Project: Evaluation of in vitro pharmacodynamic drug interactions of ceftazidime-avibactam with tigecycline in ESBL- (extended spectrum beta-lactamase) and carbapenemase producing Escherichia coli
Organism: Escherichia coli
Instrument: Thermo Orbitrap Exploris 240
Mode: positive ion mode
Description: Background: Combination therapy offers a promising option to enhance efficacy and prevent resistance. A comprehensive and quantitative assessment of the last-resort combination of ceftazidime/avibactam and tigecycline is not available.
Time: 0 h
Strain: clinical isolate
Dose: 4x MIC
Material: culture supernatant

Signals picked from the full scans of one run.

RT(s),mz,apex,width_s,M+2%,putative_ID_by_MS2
66,100.076,4.9e7,11,-,
67,122.081,1.7e7,6,-,
68,100.076,4.2e7,6,-,
74,122.081,1.7e7,7,-,
75,100.076,2.9e7,6,-,
76,122.081,1.6e7,4,-,
76,116.070,2.5e7,7,-,
77,100.076,2.8e7,5,-,
79,100.076,2.6e7,6,-,
79,122.081,1.5e7,11,-,
83,116.070,2.3e7,7,-,
87,100.076,3.5e7,6,-,
89,116.070,2.1e7,16,-,
90,122.081,1.4e7,17,-,
91,251.150,1.1e8,19,1,
91,116.070,1.9e7,4,-,
92,271.201,5.6e7,4,-,C14H27N2O3+
92,158.117,1.6e7,5,-,C8H16NO2+
92,241.155,1.5e7,5,-,C12H21N2O3+
93,257.186,8.2e7,4,-,C13H25N2O3+
93,100.076,4.4e7,5,-,
93,305.186,2.5e7,4,-,C17H25N2O3+
93,227.139,2.1e7,5,-,C11H19N2O3+
93,368.254,8.8e6,4,-,C19H34N3O4+
94,291.170,2.2e7,4,-,C16H23N2O3+
94,172.043,1.5e7,3,-,C7H10NO2S+
94,354.238,1.4e7,4,-,C18H32N3O4+
94,289.158,1.2e7,4,-,C13H25N2O3S+
94,275.142,9.6e6,4,4,C12H23N2O3S+
95,178.068,1.3e7,4,-,
99,116.070,2.1e7,7,-,
99,359.181,9.7e6,5,-,C16H27N2O7+
101,342.202,2.2e8,3,1,C16H28N3O5+
101,683.396,8.6e7,3,-,
101,255.170,4.6e7,4,-,C13H23N2O3+
101,321.181,3.6e7,4,-,C17H25N2O4+
101,356.218,2.7e7,4,-,
101,584.328,2.5e7,3,-,
101,376.186,2.3e7,3,-,
101,259.165,1.9e7,4,-,
101,118.086,1.8e7,5,9,C5H12NO2+
101,374.174,1.6e7,3,-,C16H28N3O5S+
101,307.165,1.6e7,4,-,C16H23N2O4+
101,277.118,1.6e7,3,-,
101,316.129,1.5e7,3,-,C16H18N3O4+
101,717.381,1.5e7,3,-,
101,132.102,1.3e7,40,-,C6H14NO2+
101,386.228,1.1e7,4,-,
101,261.123,1.1e7,5,-,C14H17N2O3+
101,439.255,1.1e7,3,-,C21H35N4O6+
101,360.191,9.3e6,3,-,
101,215.139,8.9e6,7,-,C10H19N2O3+
102,586.380,1.8e7,4,-,
102,392.254,1.3e7,4,-,
102,155.081,1.2e7,4,-,C7H11N2O2+
102,358.270,1.1e7,4,-,
102,489.307,1.0e7,4,-,C26H41N4O5+
103,210.135,8.4e7,4,-,
103,245.095,2.5e7,4,4,
103,181.097,1.0e7,4,-,C9H13N2O2+
105,199.108,1.5e7,7,-,C9H15N2O3+
107,441.307,9.7e7,15,3,C22H41N4O5+
110,116.070,2.2e7,11,-,
111,289.154,3.3e7,7,1,C16H21N2O3+
111,122.081,1.3e7,13,-,
111,88.112,9.6e6,5,-,C5H14N+
111,231.170,5.0e7,10,-,C11H23N2O3+
112,245.095,2.2e7,6,4,
116,241.155,1.9e7,10,-,C12H21N2O3+
117,485.260,6.9e7,8,3,
117,243.134,6.2e7,9,1,
120,116.070,2.5e7,4,-,
123,122.081,1.3e7,16,-,
125,594.397,1.0e7,11,8,
125,376.223,9.5e6,11,-,
125,687.501,4.8e7,7,8,
125,116.070,3.5e7,8,-,
125,227.175,1.6e7,10,-,C12H23N2O2+
126,344.254,3.1e8,11,2,
126,572.401,1.0e7,12,-,
127,685.485,2.8e7,13,-,
133,342.238,2.5e8,11,1,
133,683.469,2.3e7,7,-,
135,279.170,1.6e8,8,1,
135,371.181,1.0e7,23,-,
137,136.062,1.1e7,6,-,C5H6N5+
139,231.170,1.4e8,25,-,C11H23N2O3+
141,122.081,1.3e7,10,-,
142,427.291,1.9e7,11,4,C21H39N4O5+
144,122.081,1.3e7,11,-,
147,313.154,1.4e7,8,3,Phe-Phe; C18H20N2O3 [M+H]+
148,245.186,7.3e8,19,1,
148,86.096,1.9e7,27,-,C5H12N+
150,275.139,1.2e7,9,-,C15H19N2O3+
152,439.291,7.8e7,27,3,C22H39N4O5+
152,116.070,2.1e7,9,-,
153,413.276,2.5e7,12,3,C20H37N4O5+
153,330.238,1.0e7,14,-,
158,122.081,1.1e7,6,-,
161,116.070,2.0e7,15,-,
161,655.438,1.9e7,14,-,
163,328.223,2.3e8,18,1,
167,369.165,8.8e6,20,-,C17H25N2O7+
170,279.170,1.7e8,10,1,
172,116.070,2.1e7,6,-,
174,251.150,2.9e8,50,1,
176,471.245,1.1e7,24,-,C21H35N4O8+
177,116.070,2.3e7,4,-,
177,122.081,1.3e7,16,-,
179,491.286,2.1e7,14,4,C25H39N4O6+
181,265.154,1.6e8,12,1,
182,231.170,1.7e8,43,-,C11H23N2O3+
182,394.233,2.9e7,11,3,
183,116.070,2.0e7,7,-,
183,114.066,1.7e7,5,-,
185,104.107,1.7e7,7,-,Choline; C5H14NO [M]+
186,114.066,2.7e7,3,-,
189,114.066,2.9e7,4,-,
189,104.107,2.9e7,5,-,Choline; C5H14NO [M]+
191,314.207,9.2e6,18,-,
192,114.066,2.8e7,7,-,
192,122.081,1.3e7,20,-,
194,231.170,2.1e8,12,-,C11H23N2O3+
194,263.142,6.9e7,12,5,C11H23N2O3S+
195,269.106,4.3e7,23,4,C11H17N4O2S+
196,104.107,9.6e7,12,-,Choline; C5H14NO [M]+
201,544.370,1.0e7,28,-,
203,116.070,2.5e7,13,-,
204,104.107,1.1e8,4,-,C5H14NO [M]+
209,86.096,1.5e7,20,-,C5H12N+
210,104.107,2.0e8,8,-,C5H14NO [M]+
212,104.107,1.8e8,4,-,C5H14NO+
212,522.422,1.0e7,6,6,
213,316.223,1.1e8,19,1,C15H30N3O4+
213,199.144,1.1e7,19,-,C10H19N2O2+
216,546.386,1.5e7,19,-,
217,336.192,2.8e7,14,1,
217,237.134,1.6e7,45,-,
219,72.081,1.8e7,20,-,
219,130.097,8.9e6,5,-,C5H12N3O+
220,231.170,9.9e8,27,1,C11H23N2O3+
220,247.108,1.2e7,12,-,C13H15N2O3+
223,270.192,3.0e8,12,1,C12H24N5O2+
223,235.119,7.8e7,41,-,C11H15N4O2+
224,130.097,1.6e7,7,-,C5H12N3O+
224,70.065,9.6e6,24,-,
233,314.207,3.8e7,17,-,
233,304.176,2.5e7,11,1,
233,122.081,1.2e7,11,-,
236,132.102,3.8e7,11,-,C6H14NO2+
240,326.207,1.9e7,37,-,C16H28N3O4+
241,166.086,1.2e7,11,-,
242,132.102,5.8e7,6,-,C6H14NO2+
244,510.328,1.3e7,22,-,
244,122.081,1.2e7,19,-,
248,166.086,1.4e7,6,-,
250,265.154,8.7e7,16,1,Valylphenylalanine; C14H20N2O3 [M+H]+
252,263.142,3.5e7,15,5,
252,70.065,1.0e7,7,-,
255,229.162,1.2e7,27,-,
256,132.102,7.3e7,14,-,C6H14NO2+
256,394.233,2.1e7,15,-,
256,622.380,1.1e7,12,10,C31H52N5O8+
257,229.154,1.8e9,24,1,
257,86.096,2.5e7,18,-,C5H12N+
257,230.152,1.4e7,23,9,
258,70.064,1.1e7,16,-,
259,276.170,1.7e7,13,-,C15H22N3O2+
259,229.147,1.4e7,17,-,
259,229.160,1.4e7,21,67,
259,70.065,1.2e7,17,-,
263,122.081,9.8e6,12,-,
264,514.323,2.5e7,17,5,C24H44N5O7+
264,470.297,1.6e7,16,5,C22H40N5O6+
265,86.096,3.9e7,8,-,C5H12N+
267,242.186,1.8e8,10,1,C12H24N3O2+
267,560.365,2.5e7,29,-,
267,573.396,1.5e7,9,5,
269,122.081,1.1e7,6,-,
270,132.102,1.5e8,13,-,
270,332.218,5.3e7,21,2,C15H30N3O5+
271,231.113,1.9e7,8,-,
272,86.096,5.9e7,5,-,C5H12N+
273,166.086,1.7e8,7,-,
274,122.081,1.1e7,9,-,
275,132.102,1.9e8,7,-,
275,86.096,6.5e7,4,-,C5H12N+
276,295.165,1.5e8,13,1,C15H23N2O4+
276,86.096,6.2e7,5,-,C5H12N+
276,167.090,2.2e7,9,-,
278,132.102,2.0e8,6,-,
278,86.096,6.8e7,7,-,C5H12N+
278,249.127,1.9e7,15,-,C10H21N2O3S+
279,120.081,8.6e7,6,-,C8H10N+
279,116.070,2.0e7,22,-,
284,120.081,1.4e8,8,-,C8H10N+
284,594.349,1.7e7,17,-,C29H48N5O8+
285,70.064,9.3e6,7,-,
286,132.102,2.5e8,7,-,C6H14NO2+
287,166.086,6.6e8,15,-,
287,172.106,1.5e7,15,-,
288,263.139,1.2e9,16,1,
288,120.081,1.5e8,7,-,C8H10N+
288,70.064,9.9e6,10,-,
288,70.065,8.7e6,20,-,
290,304.176,2.2e8,11,1,
292,86.096,1.7e8,6,-,C5H12N+
292,132.102,5.4e8,6,-,C6H14NO2+
292,231.113,1.1e7,9,-,
294,86.096,2.2e8,4,-,C5H12N+
296,122.081,1.0e7,22,-,
297,256.177,3.2e8,8,-,C11H22N5O2+
297,86.096,2.9e8,3,-,C5H12N+
300,86.096,3.2e8,5,-,C5H12N+
300,139.119,9.9e6,9,-,
301,132.102,9.4e8,10,-,C6H14NO2+
302,86.096,3.3e8,7,-,C5H12N+
302,329.149,4.3e7,12,2,
303,254.161,3.9e8,11,1,C11H20N5O2+
304,86.096,2.7e8,4,-,C5H12N+
305,371.229,1.4e7,17,3,C17H31N4O5+
306,132.102,7.7e8,7,-,
306,116.070,2.1e7,19,-,
306,122.081,1.3e7,13,-,
311,260.143,2.2e7,9,5,C11H22N3O2S+
314,276.170,1.6e8,9,1,C15H22N3O2+
314,215.139,4.8e7,16,-,C10H19N2O3+
316,86.096,9.3e7,4,-,C5H12N+
316,116.070,1.9e7,6,-,
317,320.163,4.4e7,10,5,C13H26N3O4S+
317,360.213,9.5e6,13,-,C16H30N3O6+
317,86.096,1.1e8,4,-,C5H12N+
317,129.102,1.2e7,8,-,
319,301.129,1.8e7,19,-,C15H17N4O3+
319,411.260,1.0e7,16,4,
319,118.086,9.1e6,8,-,
320,217.154,1.8e8,9,1,
321,374.228,1.1e7,11,3,
323,86.096,1.5e8,8,-,C5H12N+
324,132.102,4.2e8,14,-,C6H14NO2+
324,534.349,9.0e6,8,3,
325,228.170,1.6e8,9,-,C11H22N3O2+
325,139.119,1.2e7,6,-,
326,545.365,3.7e7,6,5,
326,311.102,9.9e6,7,-,C17H15N2O4+
326,132.104,9.3e6,5,-,
327,86.096,1.8e8,9,-,C5H12N+
327,356.158,1.7e7,8,7,C14H27KN3O5+
328,132.102,4.6e8,8,-,C6H14NO2+
328,86.096,1.9e8,3,-,C5H12N+
328,318.202,1.5e8,9,1,C14H28N3O5+
328,635.397,2.4e7,7,7,
328,187.108,1.5e7,8,-,C8H15N2O3+
328,159.113,1.0e7,8,-,C7H15N2O2+
329,118.086,4.0e7,6,-,
329,415.255,2.2e7,15,3,C19H35N4O6+
329,532.334,1.7e7,8,2,
329,312.192,1.7e7,14,-,
329,543.350,1.5e7,8,-,
330,139.119,1.3e7,7,-,
330,122.081,1.2e7,22,-,
331,118.086,8.6e7,5,-,
332,116.070,2.1e7,6,-,C5H10NO2+
333,132.102,2.7e8,7,-,
333,166.086,2.4e7,17,-,C9H12NO2+
334,226.155,1.5e8,12,1,C11H20N3O2+
337,249.127,7.1e7,7,4,C10H20N2O3S [M+H]+
338,118.086,1.5e8,4,-,
339,295.165,1.5e8,6,1,
340,118.086,1.7e8,4,-,
341,122.081,1.2e7,8,-,
343,132.102,7.5e7,4,-,C6H14NO2+
343,118.086,2.0e8,3,-,
343,371.240,4.1e7,8,2,
344,254.161,8.0e7,9,-,C11H20N5O2+
345,118.086,2.1e8,11,-,
348,235.165,1.6e7,17,-,
348,332.218,1.4e7,10,-,C15H30N3O5+
348,215.142,1.3e7,3,44,
349,188.070,2.1e7,6,-,
349,205.097,1.2e7,8,-,Tryptophan; C11H12N2O2 [M+H]+
350,215.144,9.8e6,8,60,
351,122.081,1.1e7,5,-,
351,532.333,1.0e7,6,7,
352,215.139,1.2e9,8,1,
352,132.102,5.9e7,6,-,
353,70.065,1.2e7,10,-,
354,166.086,1.8e7,7,-,C9H12NO2+
355,118.086,3.8e7,6,-,
355,295.165,1.0e7,6,-,C15H23N2O4+
356,281.149,8.1e7,6,1,Tyrosyl-Valine; C14H20N2O4 [M+H]+
356,146.117,9.0e6,8,-,C7H16NO2+
357,150.058,7.9e7,4,-,Methionine; C5H11NO2S [M+H]+
358,166.086,1.8e7,4,-,C9H12NO2+
358,122.081,1.3e7,8,-,
360,564.305,2.1e7,11,3,
362,247.111,3.4e8,7,4,
362,350.174,1.1e8,7,4,
362,596.277,3.2e7,6,7,
362,166.086,1.5e7,7,-,C9H12NO2+
365,156.072,9.2e6,5,-,
366,203.139,3.1e7,5,-,
366,104.053,2.9e7,7,4,C4H10NS+
366,306.148,2.1e7,7,5,C12H24N3O4S+
366,498.303,1.0e7,7,-,C22H40N7O6+
366,635.342,8.8e6,7,8,
367,150.058,3.2e8,12,4,Methionine; C5H11NO2S [M+H]+
367,133.032,6.7e7,12,4,C5H9O2S+
368,286.176,2.9e8,7,1,
368,571.344,2.6e7,6,5,
368,324.132,9.6e6,7,7,
369,348.203,9.3e6,14,-,C17H26N5O3+
371,203.139,1.3e8,10,1,
371,86.096,1.7e7,6,-,C5H12N+
371,204.142,1.2e7,9,-,
373,295.176,1.4e7,20,-,C14H23N4O3+
373,122.081,1.2e7,7,-,
375,86.096,1.9e7,4,-,C5H12N+
375,374.228,1.9e7,6,2,
376,226.155,7.8e7,11,1,C11H20N3O2+
376,118.086,1.2e7,5,-,
378,86.096,1.7e7,31,-,C5H12N+
379,118.086,3.0e7,7,-,
379,116.070,2.7e7,18,-,
379,115.086,2.6e7,4,-,C5H11N2O+
381,233.149,2.1e8,5,-,
381,237.123,1.1e8,5,1,C12H17N2O3+
381,166.086,2.4e7,23,-,C9H12NO2+
381,279.134,1.4e7,17,-,tyrosyl-proline; C14H18N2O4 [M+H]+
382,360.213,1.4e8,6,1,
382,286.212,1.4e7,8,-,C14H28N3O3+
382,342.202,9.8e6,6,-,C16H28N3O5+
383,118.086,2.3e7,5,-,
385,233.149,3.0e8,4,1,
386,146.092,1.3e7,6,-,4-guanidinobutanoic acid; C5H11N3O2 [M+H]+
387,132.102,3.4e7,6,-,
387,72.081,2.8e7,8,-,
388,116.070,2.3e7,6,-,
388,122.081,1.2e7,4,-,
389,115.086,5.3e7,13,-,C5H11N2O+
391,72.081,8.0e7,5,-,
391,203.139,5.5e7,6,1,C9H19N2O3+
392,118.086,1.6e8,3,-,
392,440.250,1.3e7,6,3,C20H34N5O6+
393,267.134,2.9e7,8,-,C13H19N2O4+
393,394.197,1.2e7,5,3,Glu-Val-Phe; C19H27N3O6 [M+H]+
394,72.081,1.0e8,4,-,
396,72.081,1.1e8,5,-,
397,72.081,1.3e8,6,-,
397,101.060,5.4e7,6,-,
397,100.076,2.8e7,6,-,
398,116.070,5.8e7,7,-,
398,304.186,1.9e7,7,-,C13H26N3O5+
398,166.086,1.4e7,18,-,
400,118.086,4.3e8,8,-,
400,72.081,1.9e8,7,-,
401,70.065,3.4e7,4,2,
401,358.197,3.4e7,5,-,
401,295.176,2.0e7,7,-,C14H23N4O3+
401,117.074,9.6e6,4,-,
401,130.086,9.0e6,5,-,C6H12NO2+
402,72.081,1.9e8,4,-,
404,116.070,5.5e8,5,-,
405,70.065,1.0e8,7,-,
406,116.070,1.1e9,6,-,
407,497.271,2.1e7,9,4,
408,70.065,1.7e8,6,-,
409,70.065,1.7e8,5,-,
409,116.069,3.1e7,6,-,
410,70.065,1.7e8,5,-,
410,132.102,1.7e7,12,-,
412,116.070,1.6e9,7,-,
412,70.065,2.0e8,5,-,
413,281.149,6.6e7,6,1,Val-Tyr; C14H20N2O4 [M+H]+
413,343.197,2.0e7,6,-,C15H27N4O5+
413,382.194,1.4e7,5,-,C16H29N3NaO6+
414,360.212,2.2e8,5,1,
414,719.417,1.9e7,4,9,C32H59N6O12+
415,116.070,1.6e9,6,-,
416,70.065,2.0e8,6,-,
416,158.092,1.7e7,5,-,C6H12N3O2+
417,358.197,1.5e8,5,1,
418,233.149,5.6e7,6,-,
419,117.074,4.6e7,6,-,
421,162.112,1.1e8,5,1,C7H16NO3+
421,70.065,6.8e7,4,-,
421,86.096,1.2e7,15,-,C5H12N+
422,118.086,3.3e7,6,-,
422,228.145,3.0e7,4,-,C9H18N5O2+
422,122.081,1.2e7,23,-,
423,189.123,3.0e7,7,-,
423,72.081,1.9e7,18,-,
423,223.108,1.2e7,6,-,
423,279.137,8.9e6,9,5,C11H23N2O4S+
423,387.223,8.8e6,18,2,C17H31N4O6+
424,70.065,4.8e7,12,-,
425,116.070,3.2e8,4,-,
425,228.145,4.2e7,4,-,C9H18N5O2+
425,424.207,1.6e7,6,3,
426,150.058,9.1e6,25,-,Methionine; C5H11NO2S [M+H]+
